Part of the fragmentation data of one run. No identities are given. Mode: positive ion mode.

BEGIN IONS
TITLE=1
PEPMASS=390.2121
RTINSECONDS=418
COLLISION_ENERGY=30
90.966 15
149.023 100
154.042 15
167.034 22
234.992 13
338.087 14
END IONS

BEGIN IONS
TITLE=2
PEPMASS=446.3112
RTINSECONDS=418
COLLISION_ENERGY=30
88.112 40
161.022 27
210.042 25
386.342 100
399.269 27
END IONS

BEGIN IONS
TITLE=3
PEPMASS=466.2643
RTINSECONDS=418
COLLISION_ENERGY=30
55.057 90
69.262 86
75.741 99
100.260 100
162.222 93
289.749 91
END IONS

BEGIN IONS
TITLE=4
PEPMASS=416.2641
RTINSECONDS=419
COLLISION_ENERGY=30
57.035 64
88.112 100
111.947 82
406.067 66
END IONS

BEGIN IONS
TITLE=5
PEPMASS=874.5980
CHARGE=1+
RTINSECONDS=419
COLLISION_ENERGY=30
97.332 79
208.571 73
263.305 100
267.810 67
412.234 77
END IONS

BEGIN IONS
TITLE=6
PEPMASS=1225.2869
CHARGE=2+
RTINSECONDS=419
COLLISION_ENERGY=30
174.188 5
207.045 4
229.258 5
619.477 7
641.455 100
641.558 3
642.461 25
642.575 4
765.444 39
766.454 13
824.522 57
825.526 21
END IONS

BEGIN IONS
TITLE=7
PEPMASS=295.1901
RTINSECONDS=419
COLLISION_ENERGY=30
70.742 85
79.901 83
89.276 70
127.897 74
199.187 100
END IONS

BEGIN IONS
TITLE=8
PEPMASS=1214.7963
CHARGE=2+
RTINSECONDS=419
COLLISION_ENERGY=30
184.073 100
185.076 5
500.312 11
524.313 15
545.402 4
604.296 4
641.452 29
642.457 15
765.450 19
766.446 8
802.540 12
824.521 18
825.518 7
2042.114 4
END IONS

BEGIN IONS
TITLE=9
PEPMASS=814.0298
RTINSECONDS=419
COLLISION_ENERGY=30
86.096 6
125.000 2
146.982 3
184.073 100
500.313 1
524.311 2
641.454 4
642.463 1
END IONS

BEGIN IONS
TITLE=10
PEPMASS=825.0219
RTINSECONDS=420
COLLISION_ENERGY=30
93.070 4
95.085 2
107.085 2
146.982 72
184.073 6
335.258 3
463.221 2
487.219 3
619.473 8
620.475 3
641.454 100
642.457 42
765.446 19
766.450 10
END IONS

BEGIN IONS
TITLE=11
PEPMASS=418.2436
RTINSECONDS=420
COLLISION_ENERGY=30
57.001 84
60.288 81
88.112 100
89.370 89
116.241 87
136.570 86
137.733 80
140.562 89
END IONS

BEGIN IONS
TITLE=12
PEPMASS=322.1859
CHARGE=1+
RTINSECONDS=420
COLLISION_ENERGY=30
85.408 76
194.749 100
222.389 84
229.057 73
END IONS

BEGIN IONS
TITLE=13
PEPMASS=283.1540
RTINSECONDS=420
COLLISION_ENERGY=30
59.021 89
83.991 79
126.941 100
144.993 94
END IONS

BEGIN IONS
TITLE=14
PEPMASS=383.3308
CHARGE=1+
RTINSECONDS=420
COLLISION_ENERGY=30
71.086 21
100.995 24
176.180 24
383.331 100
END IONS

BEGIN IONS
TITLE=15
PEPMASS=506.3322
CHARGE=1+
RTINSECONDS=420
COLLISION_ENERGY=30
96.457 72
104.326 69
110.645 100
136.639 82
163.754 70
193.971 80
210.743 85
265.126 85
END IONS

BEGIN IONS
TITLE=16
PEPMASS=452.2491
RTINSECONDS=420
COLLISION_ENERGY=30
61.520 100
79.972 91
82.837 90
104.661 90
171.195 93
END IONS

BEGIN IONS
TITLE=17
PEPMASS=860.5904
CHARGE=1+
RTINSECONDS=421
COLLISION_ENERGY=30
125.000 1
184.073 100
185.076 1
802.538 5
END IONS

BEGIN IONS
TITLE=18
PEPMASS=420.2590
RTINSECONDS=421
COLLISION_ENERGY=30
51.711 88
76.440 83
79.356 93
99.316 100
140.358 83
END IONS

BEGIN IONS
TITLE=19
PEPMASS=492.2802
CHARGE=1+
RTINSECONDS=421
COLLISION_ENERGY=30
63.942 80
78.516 80
82.892 86
90.225 85
95.953 84
111.839 80
117.484 100
367.587 72
END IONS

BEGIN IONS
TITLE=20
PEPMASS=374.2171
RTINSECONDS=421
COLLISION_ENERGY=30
56.908 78
70.932 78
74.987 90
87.044 83
127.168 81
139.062 82
173.851 88
208.010 87
215.804 81
218.841 81
297.288 95
299.723 85
319.764 84
351.872 100
END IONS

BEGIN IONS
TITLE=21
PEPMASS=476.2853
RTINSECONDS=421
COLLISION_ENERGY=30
64.185 90
67.210 88
83.376 92
89.838 100
93.136 85
END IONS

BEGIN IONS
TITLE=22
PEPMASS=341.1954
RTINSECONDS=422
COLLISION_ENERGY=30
61.048 90
183.180 96
194.089 90
195.888 90
225.210 100
END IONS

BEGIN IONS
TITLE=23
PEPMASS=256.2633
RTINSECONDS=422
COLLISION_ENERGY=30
60.448 17
106.164 17
147.992 16
256.263 100
END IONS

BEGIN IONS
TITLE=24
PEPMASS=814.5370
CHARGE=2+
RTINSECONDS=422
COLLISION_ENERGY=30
184.073 100
185.077 4
500.315 2
501.328 1
524.317 4
525.317 1
641.454 6
642.462 6
643.454 1
765.445 2
766.450 2
814.547 2
824.522 2
825.530 3
END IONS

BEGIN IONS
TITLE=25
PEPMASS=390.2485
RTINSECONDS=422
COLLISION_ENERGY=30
71.085 19
96.936 13
119.943 14
133.981 14
149.023 100
END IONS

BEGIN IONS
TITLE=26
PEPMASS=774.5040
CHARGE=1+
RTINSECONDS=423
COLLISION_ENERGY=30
145.975 14
146.982 43
149.832 15
154.942 16
184.073 100
323.306 15
371.107 15
558.065 16
591.438 42
774.508 20
END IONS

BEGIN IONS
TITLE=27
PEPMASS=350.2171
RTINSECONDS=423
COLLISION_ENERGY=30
63.512 79
65.651 86
95.917 84
166.455 77
183.624 79
228.299 100
257.591 82
END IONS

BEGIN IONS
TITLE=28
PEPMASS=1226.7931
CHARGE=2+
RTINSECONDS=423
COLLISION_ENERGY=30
184.074 28
297.083 13
495.694 13
641.454 100
642.460 75
643.463 35
765.453 49
766.448 47
767.456 18
824.520 56
825.531 57
826.533 31
END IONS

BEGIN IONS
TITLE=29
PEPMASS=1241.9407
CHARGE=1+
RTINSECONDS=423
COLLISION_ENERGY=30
184.073 100
230.271 6
335.098 6
475.862 6
802.536 9
END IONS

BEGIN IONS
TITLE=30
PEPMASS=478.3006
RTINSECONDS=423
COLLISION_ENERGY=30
88.112 100
117.163 52
136.802 50
176.570 54
219.297 50
223.035 50
324.646 70
END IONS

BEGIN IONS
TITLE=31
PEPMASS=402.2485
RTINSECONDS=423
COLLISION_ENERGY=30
105.010 100
206.246 95
227.740 92
237.051 93
263.918 93
310.221 99
END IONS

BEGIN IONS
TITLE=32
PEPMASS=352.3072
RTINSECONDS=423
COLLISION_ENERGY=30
57.255 90
88.446 96
214.843 100
240.046 93
END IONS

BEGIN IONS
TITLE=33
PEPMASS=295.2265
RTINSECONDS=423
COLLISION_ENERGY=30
91.908 72
123.080 86
138.486 100
217.722 83
278.378 77
293.296 80
END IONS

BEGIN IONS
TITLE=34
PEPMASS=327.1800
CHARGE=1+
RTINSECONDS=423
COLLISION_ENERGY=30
57.049 98
68.236 78
85.627 100
88.491 78
128.095 75
149.090 82
162.673 76
END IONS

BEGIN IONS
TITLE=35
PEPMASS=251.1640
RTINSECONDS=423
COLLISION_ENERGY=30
61.020 95
74.121 92
85.636 95
217.362 100
END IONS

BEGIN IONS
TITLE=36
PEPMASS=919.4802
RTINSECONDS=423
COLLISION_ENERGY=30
184.073 100
222.184 3
300.013 7
301.014 9
384.360 3
500.315 5
524.314 10
802.545 4
END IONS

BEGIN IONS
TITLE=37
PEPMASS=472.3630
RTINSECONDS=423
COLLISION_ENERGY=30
60.399 87
66.260 92
94.678 83
204.175 100
228.310 84
END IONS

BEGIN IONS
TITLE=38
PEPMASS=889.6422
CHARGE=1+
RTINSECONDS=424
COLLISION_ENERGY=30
120.959 30
147.105 29
165.877 28
184.074 100
442.872 28
END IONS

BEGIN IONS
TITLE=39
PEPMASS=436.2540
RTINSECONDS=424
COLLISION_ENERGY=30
90.935 47
141.116 48
149.023 100
391.083 50
END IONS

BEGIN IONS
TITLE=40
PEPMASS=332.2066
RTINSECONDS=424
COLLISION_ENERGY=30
50.360 74
144.234 84
238.556 100
END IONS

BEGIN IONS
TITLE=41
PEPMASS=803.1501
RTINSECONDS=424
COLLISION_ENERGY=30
86.096 4
125.000 2
184.073 100
185.077 5
END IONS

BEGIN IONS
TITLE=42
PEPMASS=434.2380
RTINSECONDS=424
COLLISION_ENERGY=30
52.635 81
55.123 84
64.308 100
88.112 75
94.097 81
104.635 76
241.982 89
END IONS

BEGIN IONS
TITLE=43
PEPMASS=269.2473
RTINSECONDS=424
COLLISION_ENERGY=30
65.226 89
68.283 77
79.009 100
148.645 94
END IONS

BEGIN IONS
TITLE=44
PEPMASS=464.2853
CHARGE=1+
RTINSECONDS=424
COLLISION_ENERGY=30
51.220 88
249.086 98
278.816 85
328.179 100
END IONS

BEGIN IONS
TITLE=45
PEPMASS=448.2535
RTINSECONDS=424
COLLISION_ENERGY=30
53.200 65
53.817 57
62.571 57
78.520 61
81.283 62
88.112 100
101.773 54
174.155 56
358.519 53
417.830 59
END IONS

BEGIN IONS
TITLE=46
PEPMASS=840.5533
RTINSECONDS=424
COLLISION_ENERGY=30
162.956 25
184.073 100
185.076 4
228.103 3
307.232 2
340.906 3
417.703 3
543.834 3
657.427 4
686.751 3
781.421 7
END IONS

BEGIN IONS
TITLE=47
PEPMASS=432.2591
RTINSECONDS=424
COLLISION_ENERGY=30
67.971 94
88.113 100
115.847 92
385.899 81
END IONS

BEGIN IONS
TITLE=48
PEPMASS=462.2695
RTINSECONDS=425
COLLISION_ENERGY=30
107.497 79
122.764 100
127.622 94
373.422 97
END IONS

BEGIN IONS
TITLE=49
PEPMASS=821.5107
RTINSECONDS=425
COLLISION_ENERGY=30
86.096 29
184.073 100
313.050 12
341.177 16
500.315 58
524.317 48
626.220 13
766.473 14
END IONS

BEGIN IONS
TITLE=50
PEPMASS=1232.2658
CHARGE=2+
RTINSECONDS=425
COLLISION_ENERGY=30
184.073 100
198.090 17
288.318 19
354.087 14
396.517 19
450.932 17
500.315 57
503.826 16
524.313 96
525.315 22
1041.877 17
1043.545 17
1232.261 32
1940.280 16
END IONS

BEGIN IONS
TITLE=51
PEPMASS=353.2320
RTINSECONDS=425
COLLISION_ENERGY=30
54.177 100
61.400 96
87.146 92
118.680 86
273.812 93
298.693 82
END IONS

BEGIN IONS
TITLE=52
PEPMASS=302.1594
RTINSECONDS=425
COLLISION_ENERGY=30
59.650 94
75.127 87
84.057 94
92.232 91
99.044 96
194.388 100
END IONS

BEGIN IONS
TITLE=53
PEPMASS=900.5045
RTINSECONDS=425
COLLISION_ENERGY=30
202.108 79
216.124 75
282.041 61
300.105 46
500.316 100
622.289 67
840.494 80
900.495 89
END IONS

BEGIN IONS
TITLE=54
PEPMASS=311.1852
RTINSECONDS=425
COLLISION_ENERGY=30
76.807 93
80.911 100
119.033 92
152.531 97
231.837 92
END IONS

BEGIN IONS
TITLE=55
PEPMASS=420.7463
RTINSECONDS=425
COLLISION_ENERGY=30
278.942 48
317.178 61
341.178 100
382.199 53
END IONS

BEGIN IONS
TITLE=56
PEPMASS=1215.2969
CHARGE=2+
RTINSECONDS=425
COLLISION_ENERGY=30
184.073 100
185.077 8
500.311 9
501.317 5
524.310 14
525.316 5
641.452 30
642.457 22
765.442 10
766.464 6
802.543 11
824.520 17
825.529 17
826.518 6
END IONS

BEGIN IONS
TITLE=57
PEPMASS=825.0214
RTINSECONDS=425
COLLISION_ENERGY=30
93.070 3
107.085 2
121.101 2
131.086 2
146.982 69
184.073 7
335.257 4
487.222 4
619.473 7
620.474 3
641.454 100
642.457 44
765.446 21
766.450 12
END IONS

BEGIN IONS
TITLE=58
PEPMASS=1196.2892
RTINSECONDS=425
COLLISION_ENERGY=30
161.970 12
184.073 100
206.873 11
208.867 13
321.020 12
330.875 11
524.306 15
641.456 15
END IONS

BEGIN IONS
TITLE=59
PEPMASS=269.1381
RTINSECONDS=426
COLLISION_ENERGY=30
60.120 77
69.781 71
70.330 74
75.714 100
79.799 79
102.094 72
123.118 82
236.587 88
END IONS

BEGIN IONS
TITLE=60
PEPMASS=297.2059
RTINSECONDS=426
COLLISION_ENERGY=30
59.160 93
61.668 84
66.463 100
145.365 88
172.411 86
236.723 89
237.823 86
END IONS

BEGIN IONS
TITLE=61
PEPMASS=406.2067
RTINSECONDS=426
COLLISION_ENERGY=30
70.202 78
78.179 78
88.112 100
123.733 93
162.341 90
174.803 83
END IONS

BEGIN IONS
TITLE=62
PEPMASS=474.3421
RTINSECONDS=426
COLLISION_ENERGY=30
52.989 91
81.470 91
84.167 86
96.511 83
108.996 89
145.202 100
357.644 96
END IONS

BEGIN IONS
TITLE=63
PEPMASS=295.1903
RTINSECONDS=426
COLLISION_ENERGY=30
67.968 98
102.909 100
110.991 92
292.791 88
END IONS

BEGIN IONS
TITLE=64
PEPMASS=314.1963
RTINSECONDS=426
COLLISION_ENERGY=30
58.902 96
64.800 81
95.918 82
102.180 100
109.101 99
118.185 83
END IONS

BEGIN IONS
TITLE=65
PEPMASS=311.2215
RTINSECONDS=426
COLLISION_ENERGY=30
82.574 76
102.421 69
151.148 100
END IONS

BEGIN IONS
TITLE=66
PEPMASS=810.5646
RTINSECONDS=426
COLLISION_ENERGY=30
86.097 5
184.053 5
184.073 100
332.960 3
570.787 4
609.590 3
END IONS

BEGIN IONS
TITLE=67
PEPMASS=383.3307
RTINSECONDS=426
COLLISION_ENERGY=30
58.957 21
69.675 19
155.682 21
360.541 21
383.333 100
END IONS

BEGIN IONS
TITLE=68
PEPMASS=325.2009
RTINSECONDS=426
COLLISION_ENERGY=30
69.544 92
156.976 100
END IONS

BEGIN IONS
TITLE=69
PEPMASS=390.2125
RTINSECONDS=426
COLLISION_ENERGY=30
57.070 16
149.023 100
151.156 14
169.085 18
209.061 15
END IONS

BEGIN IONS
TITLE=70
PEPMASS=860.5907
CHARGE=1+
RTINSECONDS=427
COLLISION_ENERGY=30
125.000 1
184.073 100
184.095 1
185.076 1
802.534 5
END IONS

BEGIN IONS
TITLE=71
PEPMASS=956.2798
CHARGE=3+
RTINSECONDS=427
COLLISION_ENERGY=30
202.108 19
216.123 32
284.185 10
285.183 24
432.529 10
476.318 9
493.119 9
534.590 9
567.358 13
568.367 11
723.492 9
956.286 100
1335.807 11
1788.905 9
END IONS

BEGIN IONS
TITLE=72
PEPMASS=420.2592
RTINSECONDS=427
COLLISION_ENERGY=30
85.170 100
101.060 93
102.192 92
116.534 71
279.659 80
354.561 90
END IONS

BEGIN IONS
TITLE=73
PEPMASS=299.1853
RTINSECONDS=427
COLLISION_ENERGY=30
99.837 89
183.770 83
184.162 90
228.099 89
239.286 100
END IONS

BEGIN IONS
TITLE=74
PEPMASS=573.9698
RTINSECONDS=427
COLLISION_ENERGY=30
123.117 82
179.778 70
202.108 100
284.683 91
375.955 87
END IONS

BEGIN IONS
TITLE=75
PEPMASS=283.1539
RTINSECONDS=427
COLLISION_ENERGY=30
87.369 92
101.239 100
END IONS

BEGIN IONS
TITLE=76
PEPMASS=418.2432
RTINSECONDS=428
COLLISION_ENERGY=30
88.112 100
123.081 86
130.857 67
307.241 82
END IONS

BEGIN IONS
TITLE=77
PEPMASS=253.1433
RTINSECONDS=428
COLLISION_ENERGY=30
51.095 100
63.334 98
END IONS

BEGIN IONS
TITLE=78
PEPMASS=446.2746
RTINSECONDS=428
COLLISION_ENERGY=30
52.607 62
88.112 100
89.748 73
224.546 72
377.735 70
END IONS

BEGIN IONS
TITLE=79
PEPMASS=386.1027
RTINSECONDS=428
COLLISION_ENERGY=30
61.673 48
70.757 44
88.112 100
112.217 50
140.456 45
328.501 62
363.229 48
END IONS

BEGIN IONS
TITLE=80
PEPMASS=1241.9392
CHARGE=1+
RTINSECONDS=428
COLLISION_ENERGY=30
184.073 100
198.921 36
389.085 37
405.126 44
769.100 36
1033.659 42
1201.771 53
END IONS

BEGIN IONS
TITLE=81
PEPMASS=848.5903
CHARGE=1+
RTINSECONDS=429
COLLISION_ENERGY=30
146.982 5
174.087 2
184.073 100
318.749 2
665.456 12
790.542 7
END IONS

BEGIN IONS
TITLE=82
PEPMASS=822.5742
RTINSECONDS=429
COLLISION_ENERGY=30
86.097 5
184.053 5
184.073 100
383.470 3
639.494 4
END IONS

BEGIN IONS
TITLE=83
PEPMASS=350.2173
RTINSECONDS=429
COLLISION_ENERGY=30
53.395 79
63.987 100
79.631 97
99.453 92
150.524 99
158.058 97
253.158 96
END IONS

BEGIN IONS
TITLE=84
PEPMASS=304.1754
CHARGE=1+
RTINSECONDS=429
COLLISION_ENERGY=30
53.072 75
57.048 100
71.067 64
171.994 67
179.968 76
END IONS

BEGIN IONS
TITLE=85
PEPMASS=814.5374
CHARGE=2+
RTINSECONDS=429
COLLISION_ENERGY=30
184.073 100
609.486 5
629.448 4
630.458 16
631.457 38
755.455 17
814.527 14
END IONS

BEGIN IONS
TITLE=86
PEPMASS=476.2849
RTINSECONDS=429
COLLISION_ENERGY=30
62.684 70
75.982 100
229.587 72
END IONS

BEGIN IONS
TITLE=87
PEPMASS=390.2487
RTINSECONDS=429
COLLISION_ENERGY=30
57.070 11
88.113 9
149.023 100
347.127 11
END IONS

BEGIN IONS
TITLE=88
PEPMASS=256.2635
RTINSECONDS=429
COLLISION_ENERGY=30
54.273 16
91.232 15
166.165 12
206.306 15
254.409 16
256.263 100
END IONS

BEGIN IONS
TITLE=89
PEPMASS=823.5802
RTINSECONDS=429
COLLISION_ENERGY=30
86.096 20
146.981 48
184.073 70
185.077 4
396.962 4
619.472 6
641.454 100
765.441 30
END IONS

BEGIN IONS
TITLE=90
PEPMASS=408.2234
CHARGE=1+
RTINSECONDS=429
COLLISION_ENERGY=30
81.047 88
83.100 92
195.124 100
251.206 91
END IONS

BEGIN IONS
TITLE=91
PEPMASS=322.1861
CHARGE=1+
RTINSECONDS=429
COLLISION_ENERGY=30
92.115 84
96.481 80
115.544 99
148.300 100
END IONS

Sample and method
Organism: Caenorhabditis elegans
Instrument: Thermo Orbitrap ID-X Tribrid
Medium: NGM plates with OP50, 51 mM NaCl
Time: day 1 adult
Method: positive mode lipidomics, C18
Genotype: wild type
Material: whole worms (day 1 adults)
Run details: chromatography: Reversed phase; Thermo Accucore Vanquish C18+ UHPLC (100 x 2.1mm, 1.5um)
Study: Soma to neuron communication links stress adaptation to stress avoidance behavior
